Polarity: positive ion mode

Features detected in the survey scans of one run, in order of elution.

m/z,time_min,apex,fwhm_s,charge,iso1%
165.991,9.02,7.1e0,6,-,-
404.217,9.03,3.6e1,4,-,-
106.076,9.03,8.1e0,7,-,-
204.985,9.03,4.1e0,3,-,-
115.969,9.04,2.0e1,18,-,-
139.988,9.04,1.8e1,7,-,-
410.173,9.05,1.9e1,8,-,-
113.019,9.05,1.5e1,5,-,-
143.958,9.05,1.3e1,4,-,-
488.139,9.05,4.1e0,5,-,-
110.020,9.06,3.1e1,46,-,-
389.196,9.06,1.5e1,5,-,-
100.512,9.08,1.8e1,11,-,-
488.265,9.08,6.1e0,3,-,-
149.023,9.08,3.0e0,4,-,-
231.967,9.09,3.0e0,3,-,-
102.015,9.10,6.7e0,7,-,-
100.509,9.11,1.8e1,5,-,-
117.930,9.12,5.1e0,4,-,-
176.984,9.12,5.1e0,4,-,-
242.028,9.12,3.0e0,4,-,-
474.258,9.12,2.9e1,9,-,-
110.019,9.12,2.0e1,5,-,-
486.098,9.12,1.5e1,8,-,-
156.974,9.13,1.5e1,8,-,-
201.015,9.13,6.1e0,7,-,-
101.012,9.13,5.0e0,4,-,-
167.974,9.13,4.1e0,5,-,-
466.242,9.14,2.3e1,4,-,-
169.985,9.14,1.7e1,5,-,-
303.894,9.14,1.0e1,5,-,-
110.523,9.14,5.7e0,6,-,-
102.130,9.14,4.1e0,5,-,-
282.906,9.14,4.1e0,4,-,-
419.224,9.15,2.2e1,4,-,-
430.222,9.15,5.1e0,8,-,-
112.966,9.16,1.5e1,5,-,-
111.522,9.17,1.9e1,13,-,-
130.012,9.17,1.3e1,2,-,-
258.906,9.17,8.1e0,4,-,-
420.244,9.17,7.1e0,4,-,-
153.127,9.17,3.0e0,5,-,-
158.004,9.19,1.7e1,3,-,-
433.251,9.20,2.3e1,5,-,-
139.987,9.20,1.4e1,4,-,-
178.992,9.20,4.1e0,4,-,-
155.003,9.21,8.1e0,4,-,-
111.989,9.22,2.2e1,16,-,-
281.105,9.22,8.1e0,3,-,-
236.937,9.22,5.1e0,4,-,-
155.971,9.22,4.1e0,6,-,-
410.168,9.23,1.3e1,4,-,-
101.510,9.23,7.1e0,6,-,-
466.236,9.24,1.5e1,5,-,-
369.190,9.24,1.3e1,5,-,-
113.016,9.24,1.2e1,3,-,-
169.982,9.24,1.1e1,7,-,-
242.890,9.25,4.1e0,4,-,-
276.211,9.26,3.0e0,5,-,-
100.513,9.27,2.1e1,7,-,-
137.979,9.27,5.1e0,4,-,-
160.976,9.27,4.1e0,5,-,-
404.216,9.28,1.7e1,4,-,-
110.526,9.28,6.5e0,5,-,-
277.175,9.28,4.1e0,4,-,-
158.011,9.28,1.8e1,3,-,-
101.068,9.28,9.1e0,4,-,-
102.014,9.29,6.1e0,4,-,-
153.964,9.31,7.1e0,6,-,-
143.004,9.31,5.1e0,5,-,-
101.507,9.32,5.1e0,5,-,-
113.020,9.33,1.7e1,4,-,-
108.961,9.33,2.0e0,4,-,-
103.014,9.34,3.0e0,4,-,-
139.022,9.36,7.8e0,4,-,-
140.966,9.36,6.2e0,5,-,-
159.968,9.37,1.3e1,7,-,-
145.933,9.37,1.2e1,7,-,-
153.985,9.38,9.5e0,5,-,-
409.160,9.38,3.0e0,4,-,-
101.008,9.39,4.1e0,5,-,-
115.968,9.39,2.0e1,17,-,-
159.974,9.39,1.0e1,4,-,-
303.894,9.39,5.1e0,4,-,-
204.969,9.40,6.1e0,6,-,-
154.988,9.41,1.9e1,4,-,-
102.089,9.41,5.4e0,5,-,-
126.955,9.41,5.1e0,6,-,-
169.986,9.42,1.6e1,5,-,-
114.971,9.42,1.2e1,6,-,-
129.955,9.42,4.1e0,6,-,-
419.256,9.44,2.0e0,4,-,-
102.131,9.45,6.1e0,5,-,-
102.015,9.45,5.1e0,4,-,-
143.960,9.45,1.7e1,9,-,-
112.520,9.45,1.3e1,10,-,-
100.010,9.46,7.1e0,3,-,-
158.012,9.47,1.6e1,5,-,-
139.992,9.48,2.1e1,5,-,-
101.509,9.49,4.1e0,4,-,-
